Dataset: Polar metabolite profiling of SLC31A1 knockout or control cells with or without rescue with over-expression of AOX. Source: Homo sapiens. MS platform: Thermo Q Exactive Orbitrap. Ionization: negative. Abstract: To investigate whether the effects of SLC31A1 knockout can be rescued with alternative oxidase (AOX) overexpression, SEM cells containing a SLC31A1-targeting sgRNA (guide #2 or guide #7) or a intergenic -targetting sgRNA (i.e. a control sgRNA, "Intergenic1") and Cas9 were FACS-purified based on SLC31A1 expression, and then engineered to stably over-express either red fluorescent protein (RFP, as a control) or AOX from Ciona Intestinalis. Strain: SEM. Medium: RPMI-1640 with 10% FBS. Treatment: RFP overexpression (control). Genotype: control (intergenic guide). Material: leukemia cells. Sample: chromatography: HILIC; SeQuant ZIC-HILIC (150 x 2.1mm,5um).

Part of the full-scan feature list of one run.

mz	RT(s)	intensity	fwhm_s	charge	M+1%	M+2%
310.067	508	6.1e5	15	-	-	-
144.968	508	4.9e5	6	-	-	-
357.068	508	4.9e5	14	-	-	-
341.079	508	4.3e5	12	-	-	-
369.086	508	4.2e5	10	-	-	-
329.073	508	2.6e5	12	-	-	-
193.036	508	2.6e5	16	-	-	-
123.062	508	2.5e5	12	-	-	-
212.003	508	2.5e5	24	-	-	-
137.025	508	2.1e5	32	-	-	-
401.057	508	1.8e5	8	-	-	-
161.036	508	1.7e5	8	-	-	-
209.989	508	1.6e5	7	-	-	-
159.030	508	1.4e5	13	-	-	-
114.020	508	1.4e5	26	-	-	-
463.110	508	1.4e5	24	-	-	-
154.994	508	1.4e5	9	-	-	-
411.099	508	1.3e5	19	-	-	-
451.023	508	1.2e5	4	-	-	-
294.084	508	1.1e5	4	-	-	-
353.019	508	9.5e4	6	-	-	-
303.466	508	8.0e4	22	-	-	-
244.023	508	7.8e4	4	-	-	-
561.972	508	7.1e4	4	-	-	-
239.140	508	7.1e4	4	-	-	-
274.057	508	6.9e4	4	-	-	-
284.042	508	6.8e4	4	-	-	-
433.062	508	6.7e4	4	-	-	-
339.118	509	7.1e4	13	-	-	-
353.071	510	4.8e5	12	1	9	13
331.088	510	4.5e5	9	-	-	-
373.045	510	1.9e5	10	-	-	-
158.994	510	1.4e5	12	-	-	-
111.020	510	1.4e5	7	-	-	-
237.125	510	1.1e5	9	-	-	-
369.046	510	1.0e5	6	-	-	-
170.009	510	1.0e5	6	-	-	-
513.090	510	9.9e4	7	-	-	-
273.062	510	8.7e4	4	-	-	-
242.176	510	8.4e4	11	-	-	-
301.057	510	7.8e4	9	-	-	-
519.102	510	7.1e4	15	-	-	-
375.079	510	7.1e4	13	-	-	-
125.024	511	4.1e5	27	-	-	-
145.024	511	3.0e5	13	-	-	-
145.004	511	3.0e5	7	-	-	-
366.057	511	2.9e5	13	-	-	-
145.026	511	2.1e5	9	-	-	-
221.030	511	2.0e5	9	-	-	-
345.068	511	1.8e5	12	-	-	-
191.037	511	1.6e5	9	-	-	-
221.067	511	1.5e5	14	-	-	-
293.069	511	1.5e5	15	-	-	-
197.808	511	1.4e5	7	-	-	-
317.051	511	1.4e5	12	-	-	-
204.023	511	1.3e5	9	-	-	-
380.065	511	1.2e5	4	-	-	-
355.035	511	1.1e5	10	-	-	-
375.057	511	1.1e5	15	-	-	-
437.081	511	1.0e5	25	-	-	-
393.068	511	9.9e4	4	-	-	-
370.089	511	9.1e4	4	-	-	-
397.080	511	9.0e4	4	-	-	-
431.065	511	8.5e4	10	-	-	-
238.979	511	8.4e4	4	-	-	-
353.090	511	8.3e4	7	-	-	-
350.042	511	7.4e4	4	-	-	-
325.024	511	7.4e4	4	-	-	-
408.086	511	7.3e4	22	-	-	-
465.069	511	7.1e4	3	-	-	-
165.046	513	9.5e5	12	-	-	-
163.074	513	6.4e5	13	-	-	-
154.062	513	5.9e5	13	-	-	-
333.046	513	3.7e5	19	-	-	-
222.999	513	2.2e5	13	-	-	-
193.008	513	2.0e5	29	-	-	-
228.000	513	2.0e5	16	-	-	-
207.051	513	1.8e5	18	-	-	-
383.986	513	1.6e5	9	-	-	-
289.057	513	1.5e5	13	-	-	-
408.060	513	1.4e5	19	-	-	-
379.051	513	1.3e5	16	-	-	-
138.986	513	1.2e5	9	-	-	-
259.985	513	1.0e5	4	-	-	-
145.032	513	9.9e4	6	-	-	-
368.090	513	9.3e4	15	-	-	-
420.067	513	8.8e4	4	-	-	-
230.986	513	8.0e4	12	-	-	-
429.090	513	8.0e4	9	-	-	-
227.016	513	6.9e4	4	-	-	-
244.023	513	6.6e4	4	-	-	-
383.047	514	4.6e5	10	-	-	-
215.033	514	4.3e5	30	-	-	-
145.022	514	3.8e5	9	-	-	-
95.980	514	2.2e5	30	-	-	-
381.032	514	1.0e5	7	-	-	-
219.071	514	9.9e4	6	-	-	-
100.988	514	8.7e4	7	-	-	-
366.971	514	7.7e4	7	-	-	-
119.035	516	1.5e6	9	-	-	-
